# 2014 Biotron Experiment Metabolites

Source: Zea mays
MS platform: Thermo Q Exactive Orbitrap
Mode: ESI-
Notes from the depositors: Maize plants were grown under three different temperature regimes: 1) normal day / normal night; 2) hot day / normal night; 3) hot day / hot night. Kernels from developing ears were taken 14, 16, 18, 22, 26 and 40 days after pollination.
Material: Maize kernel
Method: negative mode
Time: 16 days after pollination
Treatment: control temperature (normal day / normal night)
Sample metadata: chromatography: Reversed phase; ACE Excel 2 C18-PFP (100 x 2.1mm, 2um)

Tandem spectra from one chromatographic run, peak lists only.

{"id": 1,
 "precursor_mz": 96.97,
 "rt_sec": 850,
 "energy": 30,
 "mzs": [78.958,96.969],
 "intensities": [1.00,0.20]}

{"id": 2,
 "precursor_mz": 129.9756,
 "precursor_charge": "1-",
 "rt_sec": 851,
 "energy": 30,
 "mzs": [61.988],
 "intensities": [1.00]}

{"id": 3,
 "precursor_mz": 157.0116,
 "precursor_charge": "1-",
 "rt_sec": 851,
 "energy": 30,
 "mzs": [89.024],
 "intensities": [1.00]}

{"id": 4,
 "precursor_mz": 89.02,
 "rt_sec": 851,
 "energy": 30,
 "mzs": [59.013,71.013,72.945],
 "intensities": [1.00,0.32,0.17]}

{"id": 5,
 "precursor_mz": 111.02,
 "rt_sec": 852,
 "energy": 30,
 "mzs": [59.013,111.020],
 "intensities": [1.00,0.23]}

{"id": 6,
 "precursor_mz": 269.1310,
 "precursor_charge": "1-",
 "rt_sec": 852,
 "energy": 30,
 "mzs": [62.963,269.131],
 "intensities": [1.00,0.97]}

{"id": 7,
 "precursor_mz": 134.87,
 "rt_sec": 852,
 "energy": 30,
 "mzs": [55.037,81.910,87.004,92.025,115.021],
 "intensities": [0.68,0.72,0.73,0.68,1.00]}

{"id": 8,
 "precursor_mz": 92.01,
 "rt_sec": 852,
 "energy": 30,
 "mzs": [50.473,52.448,56.255,65.014],
 "intensities": [0.45,0.41,0.46,1.00]}

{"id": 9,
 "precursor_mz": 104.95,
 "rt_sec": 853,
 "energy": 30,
 "mzs": [52.054,64.895],
 "intensities": [0.89,1.00]}

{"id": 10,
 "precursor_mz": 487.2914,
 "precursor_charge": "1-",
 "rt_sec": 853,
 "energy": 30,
 "mzs": [83.891,117.991,279.233,283.835,293.249,321.244],
 "intensities": [0.08,0.09,1.00,0.09,0.40,0.17]}

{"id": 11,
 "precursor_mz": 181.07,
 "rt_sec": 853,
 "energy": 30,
 "mzs": [86.986,89.024,112.986,181.072],
 "intensities": [0.06,0.05,1.00,0.14]}

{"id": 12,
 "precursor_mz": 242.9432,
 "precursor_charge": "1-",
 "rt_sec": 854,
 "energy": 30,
 "mzs": [146.961,174.956,225.148],
 "intensities": [0.79,1.00,0.05]}

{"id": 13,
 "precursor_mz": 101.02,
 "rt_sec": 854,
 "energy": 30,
 "mzs": [57.034,73.029,101.024],
 "intensities": [0.20,1.00,0.34]}

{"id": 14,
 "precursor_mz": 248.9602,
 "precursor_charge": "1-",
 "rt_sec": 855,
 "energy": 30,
 "mzs": [112.986],
 "intensities": [1.00]}

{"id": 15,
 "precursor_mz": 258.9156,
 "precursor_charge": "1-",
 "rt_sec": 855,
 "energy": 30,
 "mzs": [50.583,57.833,96.969,101.390,102.948,146.939,176.324,224.738],
 "intensities": [0.04,0.05,0.07,0.05,0.52,1.00,0.04,0.05]}

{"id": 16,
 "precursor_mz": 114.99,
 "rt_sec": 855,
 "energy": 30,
 "mzs": [68.995,69.998,71.013,89.014,102.989],
 "intensities": [1.00,0.26,0.21,0.20,0.13]}

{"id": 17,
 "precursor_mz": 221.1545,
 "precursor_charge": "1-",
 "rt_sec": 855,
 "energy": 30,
 "mzs": [92.104,221.155],
 "intensities": [0.01,1.00]}

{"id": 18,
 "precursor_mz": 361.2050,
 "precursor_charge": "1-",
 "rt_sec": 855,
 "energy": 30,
 "mzs": [58.995,92.105,120.996,293.179,293.212,315.193],
 "intensities": [1.00,0.04,0.35,0.57,0.15,0.05]}

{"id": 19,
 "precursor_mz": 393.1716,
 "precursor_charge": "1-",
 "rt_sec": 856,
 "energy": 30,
 "mzs": [325.184,326.189],
 "intensities": [1.00,0.11]}

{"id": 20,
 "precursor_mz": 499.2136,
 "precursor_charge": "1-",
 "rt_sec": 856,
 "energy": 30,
 "mzs": [55.447,55.998,75.271,92.319,103.234,125.450,209.149,431.898],
 "intensities": [0.75,0.83,0.91,0.83,0.90,0.86,1.00,0.90]}

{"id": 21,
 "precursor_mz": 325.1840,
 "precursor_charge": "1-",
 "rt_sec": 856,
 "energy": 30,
 "mzs": [183.013,325.184],
 "intensities": [0.02,1.00]}

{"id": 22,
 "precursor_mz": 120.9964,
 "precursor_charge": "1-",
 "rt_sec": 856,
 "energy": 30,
 "mzs": [54.999,58.995,61.988,94.030],
 "intensities": [0.13,1.00,0.17,0.14]}

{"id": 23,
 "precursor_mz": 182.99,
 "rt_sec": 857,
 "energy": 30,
 "mzs": [68.995,112.985],
 "intensities": [0.26,1.00]}

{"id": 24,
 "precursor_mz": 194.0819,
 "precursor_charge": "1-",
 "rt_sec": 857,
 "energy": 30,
 "mzs": [77.874,92.929,130.992,161.174,194.082],
 "intensities": [0.03,0.04,0.68,0.03,1.00]}

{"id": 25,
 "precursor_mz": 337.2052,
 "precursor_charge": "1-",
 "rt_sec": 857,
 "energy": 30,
 "mzs": [92.104,96.960,269.131,269.211,337.205],
 "intensities": [0.01,0.07,0.01,0.01,1.00]}

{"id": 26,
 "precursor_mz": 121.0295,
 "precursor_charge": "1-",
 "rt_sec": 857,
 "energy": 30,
 "mzs": [58.995,61.988,68.893,95.012,101.982,108.007,108.105,121.030],
 "intensities": [0.52,0.13,0.10,0.09,0.10,0.10,0.09,1.00]}

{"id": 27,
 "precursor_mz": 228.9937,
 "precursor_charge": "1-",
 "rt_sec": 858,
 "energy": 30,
 "mzs": [68.995,112.985,132.992,182.989],
 "intensities": [0.10,1.00,0.08,0.35]}

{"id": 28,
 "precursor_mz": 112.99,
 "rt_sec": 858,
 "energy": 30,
 "mzs": [68.995,84.990],
 "intensities": [1.00,0.04]}

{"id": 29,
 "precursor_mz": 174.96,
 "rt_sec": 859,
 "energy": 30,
 "mzs": [118.966,146.961],
 "intensities": [0.08,1.00]}

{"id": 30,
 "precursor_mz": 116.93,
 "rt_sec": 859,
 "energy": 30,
 "mzs": [59.013,71.013,73.029,89.014,99.925,116.928],
 "intensities": [0.02,0.01,0.12,0.01,0.14,1.00]}

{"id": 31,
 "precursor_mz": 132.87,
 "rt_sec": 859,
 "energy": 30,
 "mzs": [64.944,68.995,71.013,96.969,115.004,132.868],
 "intensities": [0.01,0.02,0.03,0.02,0.08,1.00]}

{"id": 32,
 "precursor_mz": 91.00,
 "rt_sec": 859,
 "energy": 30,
 "mzs": [55.899,82.056,88.755],
 "intensities": [0.90,0.95,1.00]}

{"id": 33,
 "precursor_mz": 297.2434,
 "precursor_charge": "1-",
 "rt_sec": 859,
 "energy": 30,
 "mzs": [92.928,149.078,193.942,279.233,297.243],
 "intensities": [0.04,0.03,0.03,0.14,1.00]}

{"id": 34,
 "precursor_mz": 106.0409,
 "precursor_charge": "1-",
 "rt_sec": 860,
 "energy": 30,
 "mzs": [65.014,67.086,95.970,106.041],
 "intensities": [0.42,0.11,0.11,1.00]}

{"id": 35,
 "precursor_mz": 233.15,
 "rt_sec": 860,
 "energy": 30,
 "mzs": [96.969,164.957],
 "intensities": [1.00,0.24]}

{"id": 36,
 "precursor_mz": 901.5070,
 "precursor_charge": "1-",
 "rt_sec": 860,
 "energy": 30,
 "mzs": [78.958,92.104,112.986,152.996,223.001,241.012,255.234,256.235,259.022,279.233,297.041,391.227,553.278,571.286,577.277,610.506,833.518,834.520],
 "intensities": [0.06,0.05,0.27,0.31,0.16,0.76,1.00,0.04,0.05,0.99,0.06,0.31,0.29,0.04,0.05,0.04,0.61,0.11]}

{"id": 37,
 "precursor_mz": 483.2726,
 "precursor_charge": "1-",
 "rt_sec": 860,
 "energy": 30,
 "mzs": [152.996,255.233,256.237],
 "intensities": [0.15,1.00,0.06]}

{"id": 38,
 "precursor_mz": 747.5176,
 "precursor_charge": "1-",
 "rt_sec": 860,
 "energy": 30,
 "mzs": [162.944,227.886,255.233,256.238,279.233,281.249,325.379,461.452,519.076,591.234,717.617,743.996],
 "intensities": [0.04,0.04,1.00,0.05,0.05,0.51,0.05,0.05,0.05,0.04,0.04,0.04]}

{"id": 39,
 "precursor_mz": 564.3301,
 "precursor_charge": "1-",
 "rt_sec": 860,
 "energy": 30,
 "mzs": [224.068,279.233,280.238,281.249,282.252],
 "intensities": [0.04,1.00,0.05,0.12,0.07]}

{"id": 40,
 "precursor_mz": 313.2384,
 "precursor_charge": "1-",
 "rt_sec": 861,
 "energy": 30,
 "mzs": [85.003,295.227,313.239],
 "intensities": [0.06,1.00,0.60]}

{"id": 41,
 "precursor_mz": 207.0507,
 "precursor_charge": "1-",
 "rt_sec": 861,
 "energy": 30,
 "mzs": [59.013,71.013,73.029,85.029,101.024,131.035,161.045],
 "intensities": [0.19,0.05,0.48,0.06,0.09,0.05,1.00]}

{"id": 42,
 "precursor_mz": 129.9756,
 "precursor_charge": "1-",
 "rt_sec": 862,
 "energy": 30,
 "mzs": [61.988],
 "intensities": [1.00]}

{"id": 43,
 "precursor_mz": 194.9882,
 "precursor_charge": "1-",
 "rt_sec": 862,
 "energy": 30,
 "mzs": [89.023,92.929,128.036,130.993,181.002],
 "intensities": [0.04,0.08,0.07,1.00,0.35]}

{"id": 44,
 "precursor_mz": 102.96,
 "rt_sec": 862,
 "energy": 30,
 "mzs": [59.013,69.190,74.961,75.482,75.635,81.102],
 "intensities": [1.00,0.43,0.59,0.46,0.45,0.42]}

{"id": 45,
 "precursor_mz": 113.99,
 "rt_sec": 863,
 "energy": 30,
 "mzs": [68.995,84.990],
 "intensities": [1.00,0.06]}

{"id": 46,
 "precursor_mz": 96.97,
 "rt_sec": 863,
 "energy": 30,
 "mzs": [78.958,96.969],
 "intensities": [1.00,0.18]}

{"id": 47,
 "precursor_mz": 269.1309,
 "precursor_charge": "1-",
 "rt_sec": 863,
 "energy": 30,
 "mzs": [59.013,62.963,92.102,269.131],
 "intensities": [0.11,1.00,0.05,0.97]}

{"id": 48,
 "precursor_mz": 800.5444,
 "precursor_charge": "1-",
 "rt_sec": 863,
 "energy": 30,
 "mzs": [255.233,277.217,278.221,279.234],
 "intensities": [0.40,1.00,0.08,0.10]}

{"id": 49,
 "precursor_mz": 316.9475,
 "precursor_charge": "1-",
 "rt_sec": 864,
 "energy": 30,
 "mzs": [112.986],
 "intensities": [1.00]}

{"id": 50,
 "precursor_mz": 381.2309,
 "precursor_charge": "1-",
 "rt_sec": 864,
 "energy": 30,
 "mzs": [92.110,96.960,122.975,125.000,218.805,231.234,381.232],
 "intensities": [0.03,0.07,0.01,0.01,0.01,0.01,1.00]}

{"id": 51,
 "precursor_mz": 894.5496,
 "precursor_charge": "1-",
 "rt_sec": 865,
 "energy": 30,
 "mzs": [112.986,279.234],
 "intensities": [1.00,0.08]}

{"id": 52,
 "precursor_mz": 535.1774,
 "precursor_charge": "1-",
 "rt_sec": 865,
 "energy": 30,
 "mzs": [59.089,60.047,98.972,469.168],
 "intensities": [0.13,0.14,0.85,1.00]}

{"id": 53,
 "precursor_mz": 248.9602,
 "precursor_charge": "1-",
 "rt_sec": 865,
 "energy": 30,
 "mzs": [112.986],
 "intensities": [1.00]}

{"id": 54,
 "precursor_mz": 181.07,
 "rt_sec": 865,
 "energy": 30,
 "mzs": [59.013,71.013,86.986,101.024,112.986,181.072],
 "intensities": [0.05,0.05,0.05,0.05,1.00,0.15]}

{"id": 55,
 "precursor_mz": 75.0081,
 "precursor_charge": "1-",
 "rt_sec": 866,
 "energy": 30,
 "mzs": [53.132,64.304,72.992,75.008],
 "intensities": [0.02,0.03,0.03,1.00]}

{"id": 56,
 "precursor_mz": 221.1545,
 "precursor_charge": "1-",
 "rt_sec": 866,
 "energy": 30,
 "mzs": [76.202,98.420,103.745,161.995,200.571,221.155],
 "intensities": [0.03,0.02,0.02,0.03,0.03,1.00]}

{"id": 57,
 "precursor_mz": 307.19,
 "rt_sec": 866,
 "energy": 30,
 "mzs": [96.960,102.956,112.985,239.068,307.194],
 "intensities": [0.17,0.10,0.03,0.01,1.00]}

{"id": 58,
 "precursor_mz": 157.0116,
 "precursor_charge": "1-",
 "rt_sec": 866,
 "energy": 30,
 "mzs": [89.024],
 "intensities": [1.00]}

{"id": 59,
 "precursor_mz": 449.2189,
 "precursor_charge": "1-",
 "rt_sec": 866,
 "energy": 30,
 "mzs": [381.231,382.234],
 "intensities": [1.00,0.09]}

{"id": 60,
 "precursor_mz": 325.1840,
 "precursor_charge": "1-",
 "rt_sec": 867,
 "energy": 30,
 "mzs": [183.013,244.230,325.184],
 "intensities": [0.01,0.01,1.00]}

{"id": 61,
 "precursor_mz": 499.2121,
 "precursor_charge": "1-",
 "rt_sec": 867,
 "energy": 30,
 "mzs": [98.003,116.106,138.949,293.180,450.085],
 "intensities": [0.76,0.79,0.81,0.87,1.00]}

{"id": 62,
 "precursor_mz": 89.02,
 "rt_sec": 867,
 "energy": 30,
 "mzs": [59.013,62.009,71.013],
 "intensities": [1.00,0.23,0.29]}

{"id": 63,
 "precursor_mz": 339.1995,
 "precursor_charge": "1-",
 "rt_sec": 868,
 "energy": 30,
 "mzs": [183.013,339.201],
 "intensities": [0.02,1.00]}
